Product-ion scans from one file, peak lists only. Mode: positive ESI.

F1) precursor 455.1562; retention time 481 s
peaks:
  84.0814: 10
  129.1035: 11
  146.0647: 7
  157.0824: 52
  169.0656: 8
  169.0924: 8
  170.9759: 9
  185.0853: 5
  188.0694: 34
  195.0289: 11
  196.0337: 5
  202.0840: 8
  204.0610: 9
  233.0832: 31
  258.9321: 12
  278.0695: 6
  279.0114: 29
  279.0816: 6
  286.9276: 10
  297.1156: 5
  302.9172: 8
  310.9610: 6
  321.0595: 45
  322.0641: 13
  325.0914: 100
  326.0882: 6
  347.0504: 6
  349.1330: 9
  362.4091: 15
  377.1598: 7
  390.0692: 10
  391.1450: 10
  410.1402: 7
  411.2014: 5
  426.2311: 7
  455.1556: 25

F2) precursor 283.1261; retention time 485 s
peaks:
  41.0545: 48
  56.0668: 41
  57.0891: 26
  71.0951: 42
  72.0637: 38
  74.0230: 20
  84.1005: 30
  90.0764: 84
  93.0910: 37
  97.1200: 37
  109.0706: 49
  117.0882: 34
  120.0316: 50
  121.1234: 33
  126.0053: 41
  130.0853: 70
  138.0454: 38
  146.0829: 100
  152.0526: 35
  152.1189: 25
  152.9986: 21
  154.1059: 44
  166.1076: 40
  170.0668: 23
  177.1121: 37
  179.0328: 33
  182.0534: 40
  190.1286: 26
  190.9992: 35
  191.1026: 22
  196.0669: 34
  206.1326: 21
  211.9995: 34
  221.1278: 26
  238.0900: 22
  256.0118: 19

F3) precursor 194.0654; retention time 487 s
peaks:
  41.0027: 7
  45.0511: 37
  65.0299: 10
  65.0434: 4
  66.0386: 89
  80.0557: 53
  81.0758: 100
  85.0855: 62
  91.0595: 17
  92.0676: 4
  93.0407: 10
  93.0779: 22
  94.0500: 8
  94.0866: 26
  96.0882: 8
  103.0222: 8
  105.0353: 7
  107.0533: 12
  107.0721: 8
  108.1025: 24
  109.0714: 84
  110.9977: 7
  111.0893: 24
  112.0987: 7
  122.1023: 16
  122.1212: 6
  123.1029: 23
  123.9682: 5
  134.0780: 11
  135.0680: 35
  144.9230: 6
  149.1409: 10
  149.9345: 14
  166.0844: 16
  166.1099: 19
  194.0681: 6

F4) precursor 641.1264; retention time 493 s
peaks:
  126.0542: 12
  172.0724: 12
  175.0323: 56
  176.0376: 4
  191.0083: 13
  208.9870: 2
  258.1153: 3
  261.1230: 9
  286.1018: 17
  337.9958: 8
  359.0063: 3
  414.7163: 3
  419.0394: 2
  422.0842: 5
  442.1440: 4
  450.6751: 5
  454.7466: 7
  473.1163: 4
  477.0834: 8
  483.0694: 2
  488.0841: 8
  489.0783: 100
  489.5111: 2
  490.0719: 18
  490.5273: 3
  497.0644: 3
  511.0399: 2
  511.0710: 6
  511.2533: 16
  512.0630: 5
  550.0334: 4
  582.0959: 11
  596.9787: 7
  603.0645: 7
  604.1633: 7
  641.1182: 18

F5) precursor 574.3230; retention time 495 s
peaks:
  100.1139: 4
  127.0484: 20
  170.1061: 13
  192.1193: 7
  201.0119: 8
  240.1356: 9
  241.0791: 13
  250.0794: 10
  257.1607: 10
  258.1444: 5
  275.1642: 4
  285.2730: 3
  299.1711: 9
  310.0424: 22
  315.1278: 7
  331.9492: 8
  377.3905: 4
  387.0976: 8
  394.8855: 9
  399.0003: 11
  399.0499: 5
  399.9974: 4
  400.9877: 9
  406.9829: 6
  432.1083: 7
  434.1593: 5
  442.6807: 15
  443.1985: 10
  445.1651: 15
  448.8758: 7
  458.2874: 9
  461.0280: 4
  487.9385: 9
  521.0759: 5
  556.3012: 6
  574.3157: 100

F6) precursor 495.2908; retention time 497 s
peaks:
  101.0698: 9
  112.0880: 3
  175.1177: 6
  181.0753: 3
  191.0065: 13
  219.9869: 3
  221.0785: 7
  243.0401: 7
  265.0389: 8
  268.1394: 6
  291.3130: 6
  307.0226: 8
  309.1122: 2
  319.9545: 6
  329.0837: 7
  332.1508: 4
  334.9833: 9
  337.0312: 3
  346.1887: 3
  348.1914: 6
  349.1783: 3
  350.1607: 6
  353.0291: 6
  366.0944: 4
  367.1925: 34
  380.0379: 3
  398.2363: 10
  406.9980: 6
  438.0023: 6
  438.0304: 10
  467.0841: 2
  477.2676: 7
  478.0002: 4
  479.2710: 3
  491.2273: 3
  495.2881: 100

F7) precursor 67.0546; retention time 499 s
peaks:
  40.0196: 5
  41.0393: 100
  67.0540: 53

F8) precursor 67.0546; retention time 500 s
peaks:
  40.0180: 13
  40.1385: 2
  41.0395: 100
  51.0230: 22
  65.0387: 3
  67.0539: 8

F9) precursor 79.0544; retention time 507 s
peaks:
  44.0128: 11
  45.9796: 20
  51.0236: 100
  52.0275: 31
  53.0399: 14
  60.9738: 12
  63.9986: 15
  77.0385: 98
  77.0881: 2
  79.0566: 18

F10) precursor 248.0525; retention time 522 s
peaks:
  71.0503: 21
  88.0413: 47
  88.0741: 4
  100.9679: 63
  120.9719: 26
  126.9485: 54
  126.9785: 3
  129.8724: 4
  133.0704: 31
  150.0908: 59
  158.0575: 20
  159.0651: 28
  173.8602: 46
  189.0704: 59
  203.1447: 73
  230.1385: 100

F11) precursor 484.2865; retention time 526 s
peaks:
  83.0624: 7
  155.0915: 27
  161.0729: 42
  180.0893: 10
  181.0883: 32
  207.1149: 8
  227.1101: 37
  235.1087: 8
  250.0023: 52
  258.1092: 32
  275.0170: 32
  308.1598: 24
  311.1072: 13
  314.1897: 30
  322.0657: 27
  326.0400: 21
  329.0057: 28
  332.1313: 12
  333.0936: 62
  336.0468: 16
  349.9450: 24
  360.0556: 24
  367.9616: 8
  387.2247: 17
  396.1054: 19
  404.0346: 19
  409.7375: 15
  422.1223: 19
  423.1998: 7
  424.0526: 13
  424.9462: 12
  454.2701: 27
  454.6839: 9
  466.0328: 32
  467.1674: 10
  484.2834: 100

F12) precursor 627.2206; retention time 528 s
peaks:
  258.0269: 10
  286.1390: 8
  287.1505: 14
  323.9882: 5
  352.0049: 4
  371.0967: 5
  398.1401: 55
  415.0494: 8
  417.3610: 5
  424.0443: 8
  425.1269: 11
  435.1484: 8
  442.1363: 73
  442.4436: 7
  443.1246: 6
  443.1898: 8
  477.1721: 11
  488.0911: 10
  497.0806: 8
  500.1640: 13
  507.0281: 5
  512.1794: 6
  524.1955: 20
  525.1889: 20
  529.8738: 9
  547.2031: 5
  555.2407: 11
  566.1954: 18
  568.1740: 5
  583.2277: 11
  583.8837: 5
  584.2162: 4
  609.2060: 13
  609.2523: 4
  610.2135: 4
  627.2137: 100

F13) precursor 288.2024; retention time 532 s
peaks:
  69.0714: 23
  84.0638: 100
  86.0946: 74
  105.0271: 26
  107.0506: 40
  108.0500: 37
  110.0797: 11
  115.0551: 84
  127.0745: 29
  146.9857: 50
  151.0582: 37
  156.1108: 11
  158.0921: 49
  164.8716: 77
  165.8750: 61
  167.0008: 57
  169.0140: 37
  174.0644: 37
  174.0861: 45
  175.0308: 14
  175.1177: 83
  188.1245: 43
  199.0257: 26
  201.9898: 28
  203.9446: 52
  207.0222: 52
  208.0431: 51
  215.0663: 19
  226.0372: 18
  226.0842: 12
  242.0175: 48
  243.0804: 15
  251.1238: 15
  252.1334: 42
  252.1673: 33
  288.2037: 15

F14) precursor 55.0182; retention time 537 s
peaks:
  40.0311: 18
  53.0400: 100
  53.0711: 4
  55.0182: 64

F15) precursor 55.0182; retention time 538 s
peaks:
  40.0314: 100
  40.1694: 3
  41.0023: 27
  51.0234: 44
  51.0478: 3
  53.0390: 26
  55.0171: 40

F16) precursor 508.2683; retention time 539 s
peaks:
  112.0867: 7
  152.0375: 38
  173.1282: 10
  175.1142: 10
  195.0225: 4
  238.1126: 18
  239.1084: 6
  241.0323: 4
  256.1056: 5
  265.1205: 63
  266.1204: 21
  282.0389: 5
  282.0995: 54
  282.9268: 5
  283.1319: 11
  292.9886: 4
  312.1299: 4
  323.0824: 8
  335.9542: 5
  349.0866: 5
  361.0679: 4
  378.0345: 6
  378.1014: 14
  391.9274: 9
  393.1085: 4
  394.9506: 5
  395.1845: 100
  395.2594: 8
  396.1353: 6
  396.1986: 35
  408.2471: 5
  419.0992: 7
  460.2247: 7
  464.1338: 4
  465.2224: 4
  489.6590: 5

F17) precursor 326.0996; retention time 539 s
peaks:
  44.0507: 3
  74.0307: 2
  96.0809: 5
  168.0100: 2
  169.0299: 4
  170.0253: 54
  212.0195: 2
  213.0177: 9
  214.0149: 52
  236.0838: 2
  280.0890: 17
  281.0923: 100

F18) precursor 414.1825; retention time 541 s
peaks:
  72.0831: 4
  74.0597: 3
  84.0807: 16
  86.0591: 2
  114.0851: 4
  122.0683: 5
  127.0833: 6
  129.0987: 5
  155.0812: 4
  156.0746: 3
  163.0889: 7
  188.0131: 37
  206.0222: 8
  207.1334: 3
  212.0642: 4
  216.1039: 6
  230.0448: 3
  242.0660: 4
  248.0470: 4
  253.1132: 5
  257.1444: 6
  261.0932: 4
  265.1190: 43
  266.0724: 3
  268.1691: 6
  281.0926: 4
  301.0968: 100
  302.0739: 6
  302.1011: 5
  305.0103: 4
  315.0665: 3
  340.1514: 3
  342.2054: 2
  370.8174: 3
  396.2096: 3
  412.2622: 3

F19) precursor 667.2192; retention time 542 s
peaks:
  114.0876: 4
  281.0932: 3
  325.0651: 7
  399.9800: 5
  424.1335: 3
  437.1648: 5
  441.0238: 11
  441.1752: 7
  463.1404: 4
  491.1684: 3
  500.9647: 4
  508.0172: 5
  513.0705: 3
  539.3049: 1
  545.2219: 3
  548.1514: 4
  549.1548: 4
  554.0296: 1
  556.8409: 2
  619.1804: 6
  637.2022: 41
  637.8088: 3
  638.1119: 2
  638.1877: 4
  649.2136: 10
  652.7910: 1
  667.2238: 100

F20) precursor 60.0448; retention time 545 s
peaks:
  42.0345: 50
  43.0183: 80
  44.0130: 16
  44.0501: 100
  45.0578: 50

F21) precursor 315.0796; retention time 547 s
peaks:
  73.0771: 18
  98.0822: 9
  101.9553: 13
  102.0546: 16
  129.1016: 8
  130.0538: 51
  139.0719: 20
  140.0147: 8
  141.1470: 12
  143.1166: 8
  153.1346: 10
  156.0312: 16
  165.0889: 9
  166.1216: 8
  170.0600: 12
  175.1107: 14
  176.0467: 25
  182.0424: 9
  196.1481: 19
  201.9870: 8
  202.0341: 40
  206.1147: 39
  211.0533: 10
  214.0819: 8
  224.9039: 9
  225.0692: 13
  233.0750: 8
  233.1287: 10
  242.0982: 9
  251.1333: 22
  253.0620: 13
  258.1102: 9
  269.1193: 12
  269.1425: 11
  297.1008: 13
  315.0796: 100

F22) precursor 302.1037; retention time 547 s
peaks:
  69.0333: 4
  70.0638: 11
  70.9561: 9
  84.0799: 4
  84.9955: 14
  85.0286: 47
  86.0951: 15
  95.0885: 12
  100.9681: 17
  101.9677: 7
  102.0909: 39
  112.0982: 12
  113.0207: 4
  113.9897: 4
  114.9830: 11
  129.0231: 9
  140.1050: 12
  141.0880: 6
  144.9936: 74
  152.0355: 4
  156.0862: 9
  170.0248: 28
  171.0185: 9
  183.9837: 5
  185.9997: 12
  189.0191: 100
  199.0145: 8
  207.1028: 7
  210.0588: 7
  217.1296: 10
  243.0093: 8
  255.9816: 9
  256.0758: 5
  256.1607: 8
  258.0766: 17
  302.1037: 7

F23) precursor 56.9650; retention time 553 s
peaks:
  40.2267: 1
  56.9655: 100

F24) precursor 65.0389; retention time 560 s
peaks:
  63.2842: 3
  65.0395: 100

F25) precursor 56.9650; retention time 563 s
peaks:
  42.0338: 16
  56.9651: 100

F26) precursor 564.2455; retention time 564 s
peaks:
  60.0819: 19
  61.0461: 23
  110.0693: 15
  122.0706: 20
  129.1030: 39
  130.0664: 24
  131.0819: 16
  159.0923: 100
  167.0924: 20
  187.0825: 19
  195.0879: 50
  196.0875: 17
  228.0978: 19
  246.1216: 38
  252.1078: 18
  274.1196: 42
  276.1694: 29
  294.1778: 40
  302.1106: 42
  319.1369: 54
  371.1293: 19
  386.1808: 17
  404.1913: 27
  406.1658: 21
  410.9451: 18
  414.1781: 60
  432.1911: 21
  491.2600: 16
  509.7467: 17
  523.5063: 21
  523.7520: 16
  533.2612: 21
  546.2324: 22
  556.0197: 21
  556.2702: 15
  564.2408: 73

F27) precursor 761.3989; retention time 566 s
peaks:
  182.0530: 3
  210.0508: 3
  269.1244: 43
  270.1286: 2
  399.2248: 2
  422.9006: 2
  433.1134: 3
  515.2618: 100
  516.2643: 23

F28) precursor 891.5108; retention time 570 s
peaks:
  60.0818: 22
  223.1040: 15
  247.0787: 7
  247.1442: 63
  248.1470: 9
  269.1223: 13
  399.2362: 47
  400.1298: 2
  436.0254: 2
  454.8473: 4
  493.2807: 44
  494.1927: 3
  494.2718: 9
  523.6243: 3
  631.0263: 5
  633.1990: 11
  644.3068: 2
  645.3732: 100
  646.2788: 4
  646.3759: 37
  650.4014: 3
  680.2897: 3
  710.9804: 11
  712.0280: 5
  742.7731: 17
  762.0264: 3
  773.0236: 11
  791.3843: 12
  800.4374: 3
  829.1439: 5

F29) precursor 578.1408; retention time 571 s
peaks:
  67.9799: 2
  126.0529: 2
  174.0212: 15
  218.0105: 57
  219.0151: 11
  234.1396: 2
  309.0843: 3
  310.0918: 6
  331.1443: 3
  354.0845: 6
  355.0945: 2
  386.1989: 2
  397.0684: 20
  398.0748: 100
  399.0771: 27
  491.2917: 2
  542.0702: 2

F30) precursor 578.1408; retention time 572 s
peaks:
  110.0678: 3
  174.0215: 6
  213.1053: 3
  218.0110: 46
  219.0170: 11
  281.0475: 2
  309.0912: 3
  310.0881: 2
  353.0747: 3
  354.0877: 5
  380.0627: 3
  397.0676: 18
  398.0744: 100
  399.0768: 13
  400.0836: 3
  403.1770: 2
  467.7515: 3
  551.2766: 2
  569.7605: 4
  573.7638: 4
  574.2563: 3

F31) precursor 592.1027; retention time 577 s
peaks:
  84.0810: 4
  118.0616: 4
  129.1019: 4
  211.0538: 5
  268.0438: 2
  269.1246: 9
  308.0948: 2
  310.0439: 4
  311.0456: 2
  324.0619: 6
  325.0611: 100
  326.0643: 10
  340.0546: 7
  346.1339: 4
  356.0131: 4
  369.0495: 8
  370.0599: 10
  382.6651: 4
  413.0442: 23
  414.0468: 18
  430.0674: 3
  449.0426: 3
  472.4749: 3
  498.1767: 3
  580.8539: 3
  585.1896: 3

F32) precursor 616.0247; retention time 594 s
peaks:
  133.1010: 5
  202.0448: 53
  203.0587: 10
  222.0063: 9
  231.0882: 3
  232.9819: 18
  248.9413: 8
  302.1653: 9
  311.1729: 6
  348.0532: 19
  411.0240: 7
  428.0096: 100
  428.1137: 4
  429.0084: 9
  436.3414: 7
  436.9542: 8
  438.9423: 5
  442.0232: 6
  466.7526: 10
  487.2298: 8
  517.9526: 6
  553.2028: 5
  616.0320: 4

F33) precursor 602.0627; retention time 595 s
peaks:
  89.0586: 19
  105.0312: 29
  118.0649: 23
  129.1018: 28
  188.0683: 7
  203.0493: 29
  217.0769: 7
  229.1338: 33
  231.1000: 25
  231.1655: 21
  232.9876: 19
  274.0806: 16
  298.0438: 12
  316.0763: 13
  325.0638: 14
  327.9769: 15
  334.0340: 15
  342.0432: 34
  343.0469: 49
  350.1872: 7
  366.0119: 27
  370.0581: 100
  378.1001: 14
  389.1522: 7
  397.0420: 11
  397.9613: 15
  410.9390: 7
  414.0111: 8
  415.1619: 10
  421.9844: 10
  425.9787: 8
  442.1171: 36
  453.0315: 11
  464.0000: 8
  513.2492: 17
  584.1088: 17

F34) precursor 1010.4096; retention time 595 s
peaks:
  331.2008: 3
  397.1653: 6
  535.2371: 5
  615.9496: 7
  617.0082: 6
  617.3378: 5
  634.2680: 3
  634.3748: 90
  634.5463: 3
  634.6360: 5
  634.6949: 3
  635.3762: 9
  643.0174: 3
  709.9133: 4
  729.5582: 2
  760.3683: 4
  821.9492: 3
  822.3871: 100
  823.1079: 2
  823.3859: 21
  823.4654: 3
  893.0943: 3
  961.7415: 2

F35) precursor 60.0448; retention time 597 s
peaks:
  42.0344: 8
  43.0186: 21
  44.0138: 4
  44.0502: 100
  45.0576: 17

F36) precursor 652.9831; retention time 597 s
peaks:
  73.0477: 4
  178.0604: 11
  180.0082: 5
  196.0035: 3
  206.0436: 6
  232.9842: 100
  233.9856: 5
  234.9876: 3
  259.9666: 8
  260.0249: 4
  297.0085: 5
  333.1301: 5
  350.9953: 6
  355.0742: 7
  355.7520: 2
  367.0765: 2
  368.0217: 9
  371.6654: 5
  376.7943: 2
  377.1012: 3
  385.0011: 4
  415.0347: 2
  441.2393: 7
  442.9807: 40
  443.9846: 4
  445.9760: 3
  447.9897: 4
  448.0476: 4
  448.9381: 3
  448.9790: 4
  493.0539: 3
  534.1874: 3
  571.2520: 2
  606.0478: 8
  640.6072: 4

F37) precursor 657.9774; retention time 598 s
peaks:
  153.0289: 7
  211.0087: 21
  244.0545: 12
  264.9250: 4
  280.0570: 6
  293.0165: 29
  296.2272: 7
  309.0082: 5
  315.0743: 4
  321.1955: 3
  372.9786: 85
  373.8299: 2
  373.8638: 4
  373.9793: 15
  381.0145: 4
  382.0099: 3
  388.9664: 15
  390.0380: 4
  390.1260: 7
  396.0077: 13
  436.9526: 6
  451.9594: 3
  452.0477: 16
  452.9350: 100
  453.8829: 4
  453.9483: 13
  468.9026: 6
  470.0126: 5
  470.1481: 3
  470.1847: 11
  470.9100: 6
  481.8926: 4
  527.9083: 15
  541.8662: 5
  564.5280: 5
  640.9369: 5

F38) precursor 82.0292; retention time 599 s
peaks:
  40.0262: 56
  54.0310: 6
  55.0170: 56
  55.0552: 100
  67.0425: 51
  82.0294: 34

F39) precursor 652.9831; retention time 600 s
peaks:
  232.9837: 100
  233.0621: 3
  233.9847: 14
  242.9357: 2
  248.9652: 3
  249.0297: 11
  259.9651: 8
  276.9926: 14
  313.0452: 5
  350.9949: 7
  352.0015: 2
  355.0596: 3
  368.0234: 15
  413.1005: 4
  439.1797: 3
  442.9804: 67
  448.0477: 8
  448.9818: 9
  488.0579: 6
  494.0544: 4
  526.9088: 8
  538.2483: 3
  568.5156: 5
  573.0141: 3
  606.7673: 9
  638.1774: 4

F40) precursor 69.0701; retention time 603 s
peaks:
  41.0389: 100
  41.0641: 3
  42.0341: 38

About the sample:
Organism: Homo sapiens
Acquired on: 6545 Q-TOF LC/MS
Study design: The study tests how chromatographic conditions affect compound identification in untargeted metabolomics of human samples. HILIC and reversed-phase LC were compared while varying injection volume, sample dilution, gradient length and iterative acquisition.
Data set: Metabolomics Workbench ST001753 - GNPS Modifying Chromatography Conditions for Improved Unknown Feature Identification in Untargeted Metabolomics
